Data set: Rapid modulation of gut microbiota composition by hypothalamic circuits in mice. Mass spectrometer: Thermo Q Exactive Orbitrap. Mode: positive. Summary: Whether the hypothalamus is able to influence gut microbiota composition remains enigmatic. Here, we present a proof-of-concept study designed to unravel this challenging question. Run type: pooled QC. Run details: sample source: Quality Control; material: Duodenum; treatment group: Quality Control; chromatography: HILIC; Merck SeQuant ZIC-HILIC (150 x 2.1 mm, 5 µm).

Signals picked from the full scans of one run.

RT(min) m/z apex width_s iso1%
2.95 382.4401 1.3e5 13 -
2.95 108.0808 6.5e4 20 -
2.95 226.1647 3.5e4 39 -
3.01 130.1590 1.1e6 19 -
3.01 233.1130 4.3e5 13 -
3.01 272.1601 3.2e5 16 -
3.01 215.1024 2.9e5 16 -
3.01 120.0655 2.9e5 153 -
3.01 343.1970 2.1e5 26 -
3.01 317.1890 1.5e5 16 -
3.01 81.0478 9.7e4 29 -
3.01 138.0661 8.0e4 13 -
3.01 264.0532 7.8e4 13 -
3.01 243.1337 4.2e4 23 -
3.06 286.1758 1.7e5 26 -
3.06 126.0549 1.5e5 20 -
3.06 97.0396 3.5e4 42 -
3.12 360.3618 1.4e6 13 -
3.12 137.0457 8.5e5 59 -
3.12 330.2997 1.0e5 16 -
3.17 514.2829 1.3e6 19 26
3.17 76.0736 1.2e6 13 -
3.17 496.2719 1.0e6 23 33
3.17 83.0629 7.9e5 42 -
3.17 102.0913 7.7e5 23 -
3.17 290.2840 7.7e5 13 -
3.17 84.0574 6.1e5 29 -
3.17 60.0447 3.7e5 19 -
3.17 496.3084 3.6e5 19 21
3.17 67.0418 3.4e5 210 -
3.17 131.0815 1.3e5 19 -
3.17 114.1267 1.1e5 26 -
3.17 348.2891 8.7e4 13 -
3.17 222.1346 6.6e4 88 -
3.17 156.1382 5.8e4 32 -
3.17 198.0761 5.5e4 19 -
3.17 199.1805 4.7e4 72 -
3.17 136.0756 4.5e4 26 -
3.17 68.0496 4.1e4 23 -
3.22 288.1546 1.0e5 22 -
3.28 61.0271 6.5e5 29 -
3.28 375.1869 4.4e5 16 -
3.28 61.0265 2.4e5 16 -
3.28 166.0974 4.2e4 104 -
3.28 199.1076 3.5e4 19 -
3.28 210.1235 3.4e4 55 -
3.33 515.3144 1.3e6 16 35
3.33 61.0421 8.9e5 10 -
3.33 103.0631 4.9e5 13 -
3.33 560.3360 3.3e5 10 -
3.33 304.1499 3.0e5 26 -
3.33 371.2283 2.9e5 39 -
3.33 240.0685 2.8e5 13 -
3.33 529.2942 2.3e5 13 47
3.33 300.1914 2.3e5 13 -
3.33 152.0705 2.1e5 16 -
3.33 480.2775 2.0e5 16 -
3.33 742.5374 1.8e5 29 62
3.33 416.2271 1.6e5 39 -
3.33 527.3684 1.6e5 13 -
3.33 92.0020 9.6e4 16 -
3.33 227.1024 8.2e4 29 -
3.33 208.1541 4.6e4 29 -
3.33 740.5189 4.1e4 13 -
3.38 714.5060 3.7e5 23 44
3.38 298.3463 3.6e5 13 -
3.38 698.3529 1.6e5 19 42
3.38 81.0421 8.7e4 42 -
3.38 212.1391 8.1e4 29 -
3.38 766.5347 5.7e4 13 -
3.38 464.2482 5.6e4 13 -
3.38 330.2787 4.3e4 159 -
3.38 159.1127 3.8e4 52 -
3.44 100.0756 1.1e6 13 -
3.44 224.0834 1.0e6 10 -
3.44 74.0964 1.0e6 33 -
3.44 320.1270 7.1e5 13 -
3.44 357.2127 3.3e5 13 -
3.44 498.2896 2.0e5 19 -
3.44 442.3675 1.7e5 13 -
3.44 716.5214 1.5e5 23 46
3.44 397.2439 1.4e5 19 -
3.44 228.1956 1.4e5 39 -
3.44 303.1728 1.1e5 16 -
3.44 533.3257 1.1e5 39 -
3.44 428.3516 1.1e5 13 -
3.44 401.2026 9.7e4 13 -
3.44 130.0611 6.4e4 29 -
3.44 153.0657 5.8e4 49 -
3.44 348.3256 4.4e4 13 -
3.44 413.2386 3.6e4 13 -
3.49 423.1975 1.5e6 16 19
3.49 139.0501 1.3e6 16 -
3.49 240.0355 6.4e5 20 -
3.49 283.1032 4.3e5 23 -
3.49 486.2329 4.2e5 13 25
3.49 190.0708 3.7e5 13 -
3.49 220.0999 3.4e5 16 -
3.49 104.0528 2.8e5 16 -
3.49 210.1487 2.4e5 13 -
3.49 176.0374 1.4e5 20 -
3.49 134.0269 1.2e5 16 -
3.49 396.3102 6.3e4 16 -
3.49 290.1537 5.3e4 17 -
3.49 447.2273 5.0e4 36 -
3.49 203.1389 4.6e4 72 -
3.49 226.1591 3.9e4 13 -
3.55 368.3518 1.1e6 13 27
3.55 370.3675 4.9e5 13 -
3.55 718.5373 3.7e5 36 44
3.55 126.0661 1.9e5 17 -
3.55 240.1591 1.5e5 13 -
3.55 148.0603 1.3e5 13 -
3.55 256.2994 8.7e4 13 -
3.55 244.1288 6.5e4 17 -
3.55 373.2075 6.2e4 13 -
3.55 656.3976 5.8e4 20 -
3.55 162.1276 5.1e4 13 -
3.60 353.0831 9.9e5 17 13
3.60 180.1381 5.2e5 17 -
3.60 690.5059 4.4e5 36 48
3.60 272.1236 3.1e5 17 -
3.60 320.2943 2.9e5 13 -
3.60 454.2656 2.6e5 17 -
3.60 256.2632 2.2e5 13 -
3.60 483.2964 1.9e5 52 -
3.60 358.3311 1.9e5 23 22
3.60 240.1227 1.1e5 13 -
3.60 207.1854 9.3e4 20 -
3.60 486.2916 8.8e4 20 -
3.60 302.1706 5.4e4 23 -
3.60 276.1008 4.3e4 29 -
3.60 141.0658 3.5e4 68 -
3.60 94.0620 3.2e4 59 -
3.66 258.2788 3.3e5 10 -
3.66 140.0705 2.6e5 17 -
3.66 343.1970 2.0e5 17 -
3.66 367.2375 1.7e5 13 -
3.66 330.2997 1.1e5 13 -
3.66 393.1513 1.1e5 13 -
3.66 331.1606 1.0e5 20 -
3.66 286.1392 5.1e4 33 -
3.66 108.0808 4.6e4 52 -
3.71 133.0607 1.7e6 13 -
3.71 149.0460 1.2e6 20 8
3.71 125.0960 5.5e5 20 9
3.71 83.0578 4.4e5 20 -
3.71 647.3388 4.3e5 23 32
3.71 115.0502 2.9e5 13 -
3.71 257.1128 2.8e5 13 -
3.71 131.0161 2.1e5 20 -
3.71 83.0404 1.9e5 33 -
3.71 240.1954 1.1e5 13 -
3.71 154.0455 9.1e4 23 -
3.71 154.0610 7.0e4 16 -
3.71 102.0371 6.6e4 16 -
3.71 512.2670 6.1e4 26 -
3.71 193.1698 6.0e4 20 -
3.71 105.9534 4.9e4 43 -
3.71 95.0572 4.6e4 52 -
3.77 414.3725 1.6e6 13 26
3.77 428.3882 1.3e6 13 33
3.77 234.0792 4.2e5 16 -
3.77 426.3724 3.4e5 16 34
3.77 152.1069 2.0e5 23 -
3.77 154.1225 2.0e5 16 -
3.77 194.1175 1.9e5 26 -
3.77 442.3673 1.9e5 16 -
3.77 110.0600 9.0e4 20 -
3.77 651.3466 5.4e4 16 -
3.77 369.2148 5.0e4 16 -
3.77 140.1069 3.8e4 49 -
3.82 221.1105 8.3e5 13 -
3.82 82.0481 6.6e5 36 -
3.82 306.1113 3.1e5 20 18
3.82 289.2270 3.0e5 13 -
3.82 446.2239 2.8e5 16 -
3.82 144.0654 2.1e5 88 -
3.82 144.1746 2.0e5 13 -
3.82 412.3569 1.3e5 16 -
3.82 498.3243 9.3e4 16 -
3.82 227.1539 5.6e4 13 -
3.82 124.0869 4.8e4 72 -
3.82 186.1851 4.7e4 16 -
3.82 463.2517 4.3e4 26 -
3.82 168.1230 4.2e4 59 -
3.82 550.3397 3.2e4 20 -
3.88 84.0807 1.7e6 65 -
3.88 182.1902 1.7e6 10 -
3.88 464.2818 7.5e5 49 28
3.88 108.0681 5.5e5 52 -
3.88 232.1805 3.7e5 13 -
3.88 286.1755 1.6e5 16 -
3.88 326.2068 1.3e5 16 -
3.88 402.1977 1.1e5 16 -
3.88 440.2501 7.6e4 23 -
3.88 148.0501 5.6e4 16 -
3.88 442.2290 5.4e4 16 -
3.88 196.1331 4.7e4 46 -
3.88 503.2997 4.6e4 13 -
3.88 522.2854 3.7e4 23 -
3.88 497.3042 3.4e4 13 -
3.88 175.1076 3.4e4 62 -
3.88 81.0488 3.2e4 23 -
3.88 326.1704 2.9e4 19 -
3.88 158.0924 2.6e4 29 -
3.93 416.3881 5.0e5 13 -
3.93 179.1541 7.3e4 16 -
3.93 81.0481 5.4e4 26 -
3.93 442.2657 5.4e4 39 -
3.93 205.1698 4.9e4 13 -
3.93 517.3822 4.7e4 16 -
3.93 371.1921 4.7e4 19 -
3.93 350.1374 4.0e4 29 -
3.93 517.2642 3.4e4 13 -
3.93 160.1331 2.8e4 39 -
3.93 242.1496 2.8e4 39 -
3.99 175.1262 1.6e6 10 -
3.99 482.2930 6.0e5 55 -
3.99 60.0446 3.8e5 23 -
3.99 372.3467 2.1e5 19 -
3.99 349.2480 7.0e4 16 -
3.99 196.1079 6.4e4 23 -
3.99 164.1433 5.4e4 16 -
3.99 129.3309 4.7e4 39 -
3.99 587.3392 4.6e4 16 -
3.99 192.1381 3.8e4 23 -
3.99 176.1433 3.8e4 16 -
3.99 390.2995 2.8e4 16 -
4.04 226.1225 9.3e5 10 -
4.04 84.0574 5.6e5 29 -
4.04 155.1541 4.0e5 10 -
4.04 580.2428 1.5e5 19 29
4.04 545.2926 1.2e5 13 -
4.04 403.1642 8.4e4 16 -
4.04 517.2893 8.3e4 26 -
4.04 211.1076 8.0e4 29 -
4.04 218.1651 7.8e4 19 -
4.04 414.2340 6.7e4 39 -
4.04 199.1805 3.7e4 55 -
4.04 214.1183 2.6e4 26 -
4.09 222.1850 2.3e5 16 -
4.09 517.3468 1.1e5 16 -
4.09 92.0023 7.5e4 13 -
4.09 213.1226 5.8e4 49 -
4.15 173.1324 5.2e5 13 -
4.15 180.1381 2.8e5 16 -
4.15 186.2215 1.7e5 26 -
4.15 165.1273 8.8e4 13 -
4.15 227.1388 8.2e4 26 -
4.15 165.1385 6.5e4 32 -
4.15 601.3183 5.2e4 13 -
4.15 135.0790 2.7e4 26 -
4.20 129.1385 2.5e5 10 -
4.20 191.1542 9.3e4 19 -
4.20 661.3175 7.4e4 19 -
4.20 329.1815 3.7e4 16 -
4.20 105.0739 3.1e4 55 -
4.25 312.1912 8.5e5 16 16
4.25 515.3146 5.9e5 39 33
4.25 496.2719 4.5e5 19 21
4.25 188.2007 4.3e5 13 -
4.25 514.2832 3.1e5 19 25
4.25 446.3993 3.0e5 13 30
4.25 240.1953 1.3e5 26 -
4.25 375.1868 1.2e5 13 -
4.25 215.1387 1.1e5 55 -
4.25 162.1276 1.1e5 29 -
4.25 387.1869 1.0e5 16 -
4.25 531.3418 9.1e4 16 -
4.25 247.1285 7.9e4 16 -
4.25 204.1494 7.6e4 13 -
4.25 194.1538 6.3e4 16 -
4.25 122.0270 3.6e4 32 -
4.25 310.0586 3.1e4 13 -
4.31 534.3083 3.6e5 16 27
4.31 781.3792 1.8e5 13 -
4.31 219.0974 1.2e5 16 -
4.31 496.3264 1.1e5 16 -
4.31 261.1076 1.0e5 13 -
4.31 788.5417 7.9e4 23 -
4.31 208.1695 7.7e4 19 -
4.31 239.1388 6.4e4 16 -
4.31 499.2909 6.3e4 46 -
4.31 513.3526 6.1e4 16 -
4.31 478.2616 5.0e4 19 -
4.31 151.0865 3.3e4 29 -
4.31 330.2998 2.9e4 13 -
4.36 444.3830 4.3e5 23 31
4.36 60.0446 3.8e5 23 -
4.36 155.1065 2.3e5 16 -
4.36 767.3998 2.1e5 13 -
4.36 320.1599 2.1e5 16 -
4.36 414.3358 2.0e5 19 23
4.36 513.2992 1.5e5 16 -
4.36 432.3829 8.9e4 13 -
4.36 244.1287 6.5e4 13 -
4.36 417.2339 5.9e4 13 -
4.42 269.1006 5.1e5 16 -
4.42 166.0722 2.7e5 16 -
4.42 792.5748 2.6e5 19 47
4.42 312.1296 1.9e5 16 -
4.42 121.0396 1.8e5 19 -
4.42 196.1695 1.3e5 32 -
4.42 67.0248 1.2e5 16 -
4.42 573.3551 9.2e4 16 -
4.42 332.2975 6.7e4 19 -
4.47 178.1337 1.4e6 16 9
4.47 100.0756 1.3e6 62 -
4.47 404.1418 1.1e6 13 -
4.47 74.0964 1.1e6 58 -
4.47 372.3466 5.1e5 16 24
4.47 764.5428 4.4e5 22 50
4.47 60.0810 4.3e5 212 -
4.47 442.3674 1.8e5 26 -
4.47 284.2941 1.8e5 22 -
4.47 79.9898 1.7e5 65 -
4.47 794.5883 1.4e5 29 -
4.47 357.2127 1.2e5 36 -
4.47 290.1341 1.1e5 26 -
4.47 868.4572 9.6e4 19 -
4.47 180.0876 9.0e4 13 -
4.47 226.1647 6.1e4 39 -
4.47 790.5569 5.9e4 16 -
4.47 230.2473 5.6e4 13 -
4.47 95.0635 5.3e4 68 -
4.47 83.0726 4.1e4 46 -
4.52 178.0722 1.5e6 16 -
4.52 67.0418 3.9e5 46 -
4.52 342.2997 3.9e5 19 21
4.52 272.1600 3.4e5 16 -
4.52 883.5551 2.6e5 13 -
4.52 373.2074 2.3e5 22 -
4.52 361.1709 2.1e5 19 -
4.52 634.3266 1.9e5 16 -
4.52 324.2890 1.7e5 36 -
4.52 160.0618 1.5e5 16 -
4.52 401.2390 9.2e4 33 -
4.52 121.0648 9.0e4 56 -
4.52 197.0918 8.4e4 23 -
4.52 169.0761 7.4e4 16 -
4.52 149.0417 6.2e4 52 -
4.52 86.0712 6.1e4 46 -
4.52 125.1073 5.6e4 49 -
4.52 440.3513 5.2e4 16 -
4.52 95.0562 4.7e4 65 -
4.52 73.0841 4.1e4 59 -
4.52 105.0698 4.0e4 101 -
4.52 420.3313 3.7e4 45 -
4.58 137.0882 1.2e6 13 -
4.58 137.0387 1.2e6 16 -
4.58 137.0529 1.0e6 23 -
4.58 766.5586 9.1e5 26 43
4.58 274.0807 7.1e5 13 -
4.58 154.0720 6.7e5 16 -
4.58 159.0277 6.1e5 19 -
4.58 885.5709 5.6e5 13 45
4.58 250.1043 4.9e5 19 14
4.58 137.0010 4.8e5 16 -
4.58 60.0447 4.8e5 36 -
4.58 650.3212 4.7e5 19 38
4.58 110.0348 3.7e5 16 -
4.58 174.1024 2.7e5 19 -
4.58 64.0160 2.5e5 65 -
4.58 636.3419 2.4e5 19 43
4.58 163.1229 2.4e5 13 -
4.58 119.0351 2.3e5 13 -
4.58 175.0016 2.3e5 16 -
4.58 131.0895 1.6e5 75 -
4.58 182.1034 1.4e5 16 -
4.58 158.0998 1.4e5 19 -
4.58 92.0022 1.4e5 16 -
4.58 198.0985 1.1e5 16 -
4.58 268.1401 1.0e5 13 -
4.58 117.0738 1.0e5 39 -
4.58 166.1833 9.1e4 16 -
4.58 135.0663 8.9e4 13 -
4.58 671.2185 8.5e4 13 -
4.58 837.5481 8.2e4 13 -
4.58 158.0963 7.7e4 39 -
4.58 295.0658 7.3e4 13 -
4.58 119.0330 7.2e4 13 -
4.58 238.1433 7.2e4 35 -
4.58 749.5301 6.8e4 23 -
4.58 577.5174 6.7e4 26 -
4.58 112.0869 6.4e4 52 -
4.58 359.3345 5.8e4 23 -
4.58 494.3462 5.0e4 13 -
4.58 251.1848 4.7e4 55 -
4.58 75.0553 4.7e4 35 -
4.58 406.2948 4.2e4 59 -
4.58 117.1022 4.1e4 104 -
4.58 355.3396 4.0e4 71 -
4.58 69.0448 3.6e4 33 -
4.63 160.1695 7.8e5 19 10
4.63 316.2113 7.0e5 16 15
4.63 652.3373 6.0e5 19 35
4.63 480.3538 5.9e5 16 -
4.63 190.1336 2.4e5 16 -
4.63 300.2891 1.7e5 26 -
